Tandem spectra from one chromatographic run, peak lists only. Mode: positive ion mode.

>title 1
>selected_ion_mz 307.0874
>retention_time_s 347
105.0341 ... 16
109.1007 ... 7
153.0905 ... 11
163.0752 ... 79
164.0790 ... 15
171.1014 ... 8
179.1080 ... 10
263.2018 ... 10
291.1953 ... 100
292.1985 ... 14
END

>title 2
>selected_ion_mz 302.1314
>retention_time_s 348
105.0331 ... 23
106.0333 ... 2
113.0630 ... 2
135.0830 ... 2
157.1086 ... 2
163.0749 ... 100
164.0787 ... 14
282.1737 ... 2
285.2784 ... 3
286.2755 ... 2
END

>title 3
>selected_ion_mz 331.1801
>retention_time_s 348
105.0329 ... 27
143.1037 ... 4
149.0586 ... 100
150.0630 ... 10
153.0876 ... 4
169.1170 ... 4
225.0723 ... 4
237.1338 ... 4
270.2428 ... 4
331.1838 ... 14
END

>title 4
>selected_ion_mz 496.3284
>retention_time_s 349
98.9842 ... 10
104.1059 ... 82
105.1103 ... 8
124.9987 ... 61
126.0021 ... 8
184.0726 ... 100
258.1064 ... 10
478.3276 ... 29
479.3314 ... 8
480.3369 ... 8
END

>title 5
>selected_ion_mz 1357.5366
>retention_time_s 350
495.2900 ... 46
1117.4879 ... 58
1177.5076 ... 78
1237.5260 ... 73
1238.5383 ... 90
1239.5253 ... 46
1297.5461 ... 100
1298.5604 ... 99
1353.6047 ... 45
1354.6211 ... 54
END

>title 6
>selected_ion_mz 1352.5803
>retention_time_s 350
117.0674 ... 33
129.0697 ... 60
233.1328 ... 38
271.1450 ... 50
555.3213 ... 39
1117.4688 ... 65
1177.4938 ... 60
1237.5259 ... 100
1297.5511 ... 100
1298.5493 ... 35
END

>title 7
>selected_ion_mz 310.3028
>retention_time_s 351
117.0724 ... 34
125.0626 ... 36
125.1337 ... 46
181.0857 ... 74
197.0752 ... 39
275.2015 ... 53
280.3014 ... 100
282.3141 ... 34
291.1929 ... 57
292.2997 ... 49
END

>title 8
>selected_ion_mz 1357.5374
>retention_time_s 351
937.4109 ... 47
1117.4893 ... 52
1177.4915 ... 50
1178.4904 ... 38
1237.5208 ... 87
1238.5333 ... 58
1297.5414 ... 83
1298.5480 ... 100
1353.6263 ... 57
1354.6240 ... 46
END

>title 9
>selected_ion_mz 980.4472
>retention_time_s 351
119.0829 ... 37
169.1060 ... 33
193.1014 ... 31
195.1120 ... 59
197.1320 ... 39
235.1450 ... 35
505.2561 ... 45
603.3019 ... 31
903.4195 ... 100
904.4152 ... 30
END

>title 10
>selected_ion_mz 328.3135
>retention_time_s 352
107.0833 ... 5
121.1003 ... 4
149.0586 ... 4
280.2958 ... 5
285.2772 ... 19
286.2786 ... 4
292.2995 ... 8
303.2865 ... 7
310.3096 ... 100
311.3122 ... 21
END

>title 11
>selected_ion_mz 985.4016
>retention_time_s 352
131.0843 ... 81
167.0802 ... 89
195.1197 ... 72
197.1267 ... 94
217.1320 ... 70
303.2116 ... 83
505.2525 ... 100
625.2933 ... 91
981.4689 ... 91
982.4640 ... 73
END

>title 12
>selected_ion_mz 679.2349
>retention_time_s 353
317.1736 ... 4
318.1782 ... 3
335.1871 ... 6
337.1037 ... 100
337.1967 ... 7
338.1064 ... 20
339.1082 ... 4
365.1350 ... 73
366.1369 ... 14
677.3398 ... 6
END

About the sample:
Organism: Homo sapiens
Instrument: maXis
Sample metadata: material: skin swab
Data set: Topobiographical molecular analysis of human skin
